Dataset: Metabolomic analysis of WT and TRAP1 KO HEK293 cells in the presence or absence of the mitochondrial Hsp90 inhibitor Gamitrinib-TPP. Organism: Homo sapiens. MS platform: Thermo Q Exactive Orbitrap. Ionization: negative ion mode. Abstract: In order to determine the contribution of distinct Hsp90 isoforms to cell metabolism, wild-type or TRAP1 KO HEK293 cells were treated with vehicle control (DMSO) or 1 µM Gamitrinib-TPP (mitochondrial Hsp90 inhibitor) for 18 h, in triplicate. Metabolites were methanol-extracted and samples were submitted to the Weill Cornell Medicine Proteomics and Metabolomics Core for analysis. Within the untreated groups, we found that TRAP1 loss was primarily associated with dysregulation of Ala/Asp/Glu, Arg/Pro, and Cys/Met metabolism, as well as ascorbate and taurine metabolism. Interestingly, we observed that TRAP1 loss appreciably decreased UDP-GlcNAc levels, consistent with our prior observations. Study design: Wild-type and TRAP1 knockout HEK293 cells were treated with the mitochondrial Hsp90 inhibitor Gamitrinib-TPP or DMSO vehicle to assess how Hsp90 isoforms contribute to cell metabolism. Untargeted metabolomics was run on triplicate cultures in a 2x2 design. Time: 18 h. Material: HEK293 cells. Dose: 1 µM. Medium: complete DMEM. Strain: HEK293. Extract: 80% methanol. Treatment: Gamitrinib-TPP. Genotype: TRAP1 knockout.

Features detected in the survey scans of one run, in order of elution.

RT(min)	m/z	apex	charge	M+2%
11.44	862.190	4.0e4	-	-
11.44	248.033	3.9e4	-	-
11.44	111.031	3.7e4	-	-
11.44	243.077	2.6e4	-	-
11.46	343.995	6.3e4	-	-
11.46	173.057	5.9e4	-	-
11.46	979.316	5.4e4	-	-
11.46	337.083	5.3e4	-	-
11.46	179.035	5.0e4	-	-
11.46	244.001	4.6e4	-	-
11.46	225.065	3.6e4	-	-
11.46	122.033	3.3e4	-	-
11.46	177.034	2.4e4	-	-
11.48	796.240	2.6e5	1	-
11.48	818.223	1.3e5	-	-
11.48	78.959	1.3e5	-	-
11.48	306.105	1.2e5	-	-
11.48	401.130	8.7e4	-	-
11.48	302.045	6.3e4	-	-
11.48	184.062	5.6e4	-	-
11.48	254.079	4.7e4	-	-
11.48	160.007	4.2e4	-	-
11.48	118.041	3.9e4	-	-
11.48	203.023	3.8e4	-	-
11.48	182.046	3.6e4	-	-
11.48	138.988	3.5e4	-	-
11.48	672.214	3.4e4	-	-
11.50	283.264	2.1e5	1	-
11.50	156.067	1.1e5	-	-
11.50	244.982	9.0e4	-	-
11.50	112.052	6.8e4	-	-
11.50	351.094	6.4e4	-	-
11.50	306.213	6.3e4	-	-
11.50	125.024	5.2e4	-	-
11.50	307.034	5.0e4	-	-
11.50	142.026	4.7e4	-	-
11.50	233.155	3.9e4	-	-
11.50	673.103	3.8e4	-	-
11.51	156.001	2.7e5	-	-
11.51	146.025	1.5e5	-	-
11.51	157.087	1.3e5	-	-
11.51	243.099	1.3e5	-	-
11.51	130.015	7.1e4	-	-
11.51	135.031	6.0e4	-	-
11.51	167.997	5.2e4	-	-
11.51	434.087	4.8e4	-	-
11.51	151.051	4.0e4	-	-
11.51	295.093	3.6e4	-	-
11.51	410.050	3.6e4	-	-
11.53	475.112	2.8e5	1	-
11.53	255.233	2.4e5	-	-
11.53	488.162	1.5e5	-	-
11.53	307.061	8.9e4	-	-
11.53	87.045	7.6e4	-	-
11.53	383.131	5.2e4	-	-
11.53	144.042	5.0e4	-	-
11.55	497.094	2.3e5	1	-
11.55	105.019	1.2e5	-	-
11.55	658.184	9.6e4	-	-
11.55	157.006	7.9e4	-	-
11.55	154.051	6.2e4	-	-
11.55	138.031	6.0e4	-	-
11.55	228.037	5.9e4	-	-
11.55	183.971	5.4e4	-	-
11.55	334.126	5.0e4	-	-
11.55	601.132	4.3e4	-	-
11.57	431.091	1.4e5	-	-
11.57	146.021	1.1e5	-	-
11.57	229.052	7.8e4	-	-
11.57	519.075	6.2e4	-	-
11.57	356.104	5.6e4	-	-
11.57	637.113	3.0e4	-	-
11.59	498.147	2.0e5	-	-
11.59	156.999	1.9e5	-	-
11.59	196.029	1.4e5	-	-
11.59	155.071	1.0e5	-	-
11.59	157.062	9.3e4	-	-
11.59	468.129	7.5e4	-	-
11.59	127.999	2.5e4	-	-
11.61	615.131	1.2e5	-	-
11.61	140.986	1.1e5	-	-
11.61	141.092	8.4e4	-	-
11.61	244.014	6.5e4	-	-
11.61	127.997	4.2e4	-	-
11.63	331.055	2.6e5	-	-
11.63	120.038	2.3e5	-	-
11.63	441.099	1.1e5	-	-
11.63	193.035	1.1e5	-	-
11.63	136.040	6.8e4	-	-
11.63	206.012	6.6e4	-	-
11.63	264.109	4.9e4	-	-
11.63	331.046	4.8e4	-	-
11.63	323.063	3.2e4	-	-
11.63	274.105	2.9e4	-	-
11.63	252.000	2.4e4	-	-
11.65	204.005	2.2e5	-	-
11.65	476.165	1.5e5	-	-
11.65	135.045	1.4e5	-	-
11.65	137.024	1.0e5	-	-
11.65	286.047	9.9e4	-	-
11.65	152.002	7.7e4	-	-
11.65	100.040	7.3e4	-	-
11.65	327.997	7.1e4	-	-
11.65	245.971	7.0e4	-	-
11.65	301.080	6.0e4	-	-
11.65	416.141	5.6e4	-	-
11.65	202.072	4.9e4	-	-
11.65	463.138	3.1e4	-	-
11.65	681.221	3.0e4	-	-
11.67	469.126	2.5e5	-	-
11.67	244.023	1.7e5	-	-
11.67	364.038	1.3e5	-	-
11.67	506.098	1.0e5	-	-
11.67	638.166	1.0e5	-	-
11.67	206.001	7.5e4	-	-
11.67	667.187	6.5e4	-	-
11.67	471.069	6.4e4	-	-
11.67	646.117	6.0e4	-	-
11.67	152.035	5.5e4	-	-
11.67	136.052	2.6e4	-	-
11.67	79.956	2.5e4	-	-
11.69	191.020	1.6e5	-	-
11.69	140.035	1.4e5	-	-
11.69	468.011	1.0e5	-	-
11.69	390.034	9.4e4	-	-
11.69	294.103	8.2e4	-	-
11.69	129.092	8.1e4	-	-
11.69	150.002	7.4e4	-	-
11.69	71.517	5.3e4	-	-
11.69	528.079	5.3e4	-	-
11.69	332.058	2.8e4	-	-
11.69	189.041	2.7e4	-	-
11.69	268.050	2.7e4	-	-
11.71	242.985	2.3e5	-	-
11.71	477.077	2.1e5	-	-
11.71	397.988	1.6e5	1	-
11.71	353.037	1.2e5	-	-
11.71	484.117	1.2e5	-	-
11.71	595.112	1.1e5	-	-
11.71	250.020	8.9e4	-	-
11.71	573.130	8.7e4	-	-
11.71	164.072	8.2e4	-	-
11.71	167.108	7.4e4	-	-
11.71	139.052	5.8e4	-	-
11.71	280.104	5.4e4	-	-
11.71	375.018	4.9e4	-	-
11.71	231.024	4.6e4	-	-
11.71	316.115	4.0e4	-	-
11.71	689.172	2.5e4	-	-
11.73	294.083	1.3e5	-	-
11.73	128.041	9.0e4	-	-
11.73	520.128	7.1e4	-	-
11.73	272.054	6.2e4	-	-
11.73	145.014	5.9e4	-	-
11.73	203.067	5.4e4	-	-
11.73	79.957	5.0e4	-	-
11.73	129.033	3.3e4	-	-
11.75	245.078	1.2e5	-	-
11.75	460.026	8.5e4	-	-
11.75	201.041	5.7e4	-	-
11.75	116.043	5.6e4	-	-
11.75	185.057	3.9e4	-	-
11.75	493.051	3.6e4	-	-
11.75	192.034	3.6e4	-	-
11.77	220.028	2.9e5	-	-
11.77	359.045	1.6e5	-	-
11.77	229.083	1.2e5	-	-
11.77	110.036	1.2e5	-	-
11.77	202.018	6.3e4	-	-
11.77	124.992	5.3e4	-	-
11.77	149.061	4.2e4	-	-
11.77	136.007	4.2e4	-	-
11.77	99.028	3.3e4	-	-
11.77	84.009	3.1e4	-	-
11.79	257.078	2.4e5	1	-
11.79	266.005	1.1e5	-	-
11.79	368.063	9.8e4	-	-
11.79	383.052	8.8e4	-	-
11.79	146.094	8.4e4	-	-
11.79	189.077	6.3e4	-	-
11.79	315.096	6.1e4	-	-
11.79	258.038	6.1e4	-	-
11.79	311.169	4.7e4	-	-
11.79	470.100	4.5e4	-	-
11.79	538.003	3.4e4	-	-
11.79	363.098	3.2e4	-	-
11.79	145.087	3.1e4	-	-
11.79	184.002	2.6e4	-	-
11.81	117.056	2.3e5	-	-
11.81	267.072	1.6e5	-	-
11.81	441.080	6.7e4	-	-
11.81	492.082	5.1e4	-	-
11.81	317.039	4.4e4	-	-
11.81	279.083	4.0e4	-	-
11.81	127.077	3.9e4	-	-
11.81	111.031	3.6e4	-	-
11.81	139.999	3.6e4	-	-
11.81	152.046	3.1e4	-	-
11.81	129.970	3.1e4	-	-
11.81	144.041	3.0e4	-	-
11.81	248.973	3.0e4	-	-
11.81	122.033	3.0e4	-	-
11.81	339.021	2.7e4	-	-
11.83	275.089	2.9e5	1	-
11.83	250.031	2.0e5	-	-
11.83	323.047	1.8e5	-	-
11.83	269.941	7.5e4	-	-
11.83	259.057	4.6e4	-	-
11.83	326.109	4.0e4	-	-
11.83	119.031	2.9e4	-	-
11.85	266.940	2.0e5	-	-
11.85	383.973	1.9e5	-	-
11.85	95.976	1.4e5	-	-
11.85	71.014	8.8e4	-	-
11.85	162.020	6.7e4	-	-
11.85	332.034	5.6e4	-	-
11.85	272.883	5.5e4	-	-
11.85	102.028	5.3e4	-	-
11.85	766.120	5.0e4	-	-
11.85	241.012	4.7e4	-	-
11.85	190.015	3.5e4	-	-
11.85	483.077	3.5e4	-	-
11.85	90.011	2.3e4	-	-
11.87	194.906	2.9e5	-	-
11.87	188.963	2.3e5	-	-
11.87	133.027	2.2e5	-	-
11.87	165.019	1.8e5	-	-
11.87	189.989	1.0e5	-	-
11.87	171.020	8.5e4	-	-
11.87	345.029	7.7e4	-	-
11.87	306.995	5.8e4	-	-
11.87	280.020	5.2e4	-	-
11.87	142.026	5.0e4	-	-
11.87	303.024	4.7e4	-	-
11.87	225.987	4.5e4	-	-
11.87	186.041	4.4e4	-	-
11.87	307.992	4.3e4	-	-
11.87	128.072	3.4e4	-	-
11.87	221.067	2.9e4	-	-
11.87	170.082	2.8e4	-	-
11.87	95.980	2.4e4	-	-
11.89	214.033	3.1e5	-	-
11.89	115.077	1.8e5	-	-
11.89	309.032	8.7e4	-	-
11.89	253.050	7.5e4	-	-
11.89	312.094	5.4e4	-	-
11.89	216.013	5.1e4	-	-
11.89	187.072	4.9e4	-	-
11.89	390.071	4.5e4	-	-
11.89	98.044	4.2e4	-	-
11.89	191.986	3.3e4	-	-
11.89	362.928	3.2e4	-	-
11.89	438.049	3.1e4	-	-
11.89	339.200	2.8e4	-	-
11.91	154.012	1.9e5	-	-
11.91	78.959	1.4e5	-	-
11.91	132.071	1.2e5	-	-
11.91	251.989	8.7e4	-	-
11.91	450.173	4.4e4	-	-
11.91	343.076	3.6e4	-	-
11.94	236.015	2.8e5	-	-
11.94	188.064	1.3e5	-	-
11.94	318.018	1.2e5	-	-
11.94	141.056	6.0e4	-	-
11.94	211.971	5.1e4	-	-
11.94	187.988	4.6e4	-	-
11.94	141.023	4.2e4	-	-
11.94	287.987	3.8e4	-	-
11.94	215.056	3.1e4	-	-
11.94	150.031	2.4e4	-	-
11.96	96.009	1.6e5	-	-
11.96	366.109	8.2e4	-	-
11.96	101.036	7.3e4	-	-
11.96	180.030	3.6e4	-	-
11.96	155.035	3.1e4	-	-
11.96	134.025	3.0e4	-	-
11.96	220.887	2.8e4	-	-
11.98	291.049	1.7e5	-	-
11.98	179.048	1.4e5	-	-
11.98	192.988	1.1e5	-	-
11.98	210.038	8.1e4	-	-
11.98	274.105	6.6e4	-	-
11.98	99.045	6.2e4	-	-
11.98	123.056	5.8e4	-	-
11.98	324.084	5.7e4	-	-
11.98	175.047	4.9e4	-	-
11.98	169.051	3.4e4	-	-
11.98	93.009	3.3e4	-	-
11.98	207.051	2.5e4	-	-
12.00	243.062	2.8e5	1	-
12.00	217.083	1.6e5	-	-
12.00	490.112	1.4e5	-	-
12.00	247.094	1.3e5	-	-
12.00	157.051	9.4e4	-	-
12.00	189.054	9.2e4	-	-
12.00	360.011	7.3e4	-	-
12.00	307.151	7.3e4	-	-
12.00	362.022	5.5e4	-	-
12.00	270.060	5.5e4	-	-
12.00	195.906	5.0e4	-	-
12.00	439.999	5.0e4	-	-
12.00	142.015	4.8e4	-	-
12.00	174.992	4.8e4	-	-
12.00	355.041	4.8e4	-	-
12.00	213.017	4.6e4	-	-
12.00	179.119	4.3e4	-	-
12.00	258.982	4.1e4	-	-
12.00	165.041	3.8e4	-	-
12.00	131.986	3.8e4	-	-
12.00	330.081	3.3e4	-	-
12.00	154.995	3.3e4	-	-
12.00	120.032	3.1e4	-	-
12.00	80.975	2.8e4	-	-
12.00	102.031	2.7e4	-	-
12.02	300.049	2.1e5	-	-
12.02	173.045	1.6e5	-	-
12.02	270.102	1.5e5	-	-
12.02	290.088	5.3e4	-	-
12.02	274.992	4.5e4	-	-
12.02	126.905	4.4e4	-	-
12.02	169.087	4.2e4	-	-
12.02	572.117	4.0e4	-	-
12.02	158.989	3.9e4	-	-
12.02	151.051	3.7e4	-	-
12.02	166.054	3.5e4	-	-
12.02	219.087	3.4e4	-	-
12.04	201.026	3.1e5	1	17
12.04	361.007	2.7e5	1	-
12.04	242.052	2.2e5	-	-
12.04	222.062	1.8e5	-	-
12.04	144.030	1.6e5	-	-
12.04	282.034	1.4e5	-	-
12.04	118.970	9.7e4	-	-
12.04	277.033	8.2e4	-	-
12.04	292.042	7.7e4	-	-
12.04	141.011	5.6e4	-	-
12.04	265.148	4.8e4	-	-
12.04	262.955	4.4e4	-	-
12.04	328.984	4.2e4	-	-
12.04	233.155	3.9e4	-	-
12.04	432.043	3.4e4	-	-
12.04	210.939	3.2e4	-	-
12.04	438.985	3.2e4	-	-
12.04	182.046	3.1e4	-	-
12.04	156.042	3.0e4	-	-
12.06	162.041	2.1e5	-	-
12.06	174.955	2.0e5	-	-
12.06	85.004	1.9e5	-	-
12.06	175.061	1.5e5	-	-
12.06	211.931	9.6e4	-	-
12.06	125.025	9.4e4	-	-
12.06	159.030	7.7e4	-	-
12.06	293.010	6.5e4	-	-
12.06	321.080	6.5e4	-	-
12.06	221.012	5.8e4	-	-
12.06	269.089	5.6e4	-	-
12.06	204.051	5.1e4	-	-
12.06	410.062	4.4e4	-	-
12.06	198.976	4.3e4	-	-
12.06	187.061	3.6e4	-	-
12.06	217.019	3.6e4	-	-
12.08	154.947	2.5e5	-	-
12.08	359.120	1.6e5	-	-
12.08	246.981	1.2e5	-	-
12.08	191.056	1.1e5	-	-
12.08	261.059	9.8e4	-	-
12.08	116.929	9.5e4	-	-
12.08	298.115	9.4e4	-	-
12.08	263.012	8.9e4	-	-
12.08	406.902	7.1e4	-	-
12.08	310.902	6.7e4	-	-
12.08	463.093	6.0e4	-	-
12.08	365.032	5.9e4	-	-
12.08	91.030	5.5e4	-	-
12.08	233.979	5.4e4	-	-
12.08	387.026	5.0e4	-	-
12.08	233.924	4.7e4	-	-
12.08	131.046	4.5e4	-	-
12.08	124.052	4.1e4	-	-
12.08	336.964	3.3e4	-	-
12.10	86.025	1.7e5	-	-
12.10	305.023	1.4e5	-	-
12.10	124.007	1.3e5	-	-
12.10	325.125	6.3e4	-	-
12.10	284.099	6.2e4	-	-
12.10	345.015	5.0e4	-	-
12.10	364.889	3.8e4	-	-
12.10	350.040	3.3e4	-	-
12.10	194.046	3.3e4	-	-
12.10	317.000	3.2e4	-	-
12.10	138.988	2.8e4	-	-
12.10	320.997	2.7e4	-	-
12.10	390.102	2.6e4	-	-
12.13	217.003	3.2e5	-	-
12.13	209.934	3.0e5	1	-
12.13	116.973	3.0e5	-	-
12.13	288.909	1.4e5	-	-
12.13	233.078	1.2e5	-	-
12.13	162.023	8.6e4	-	-
12.13	171.041	5.9e4	-	-
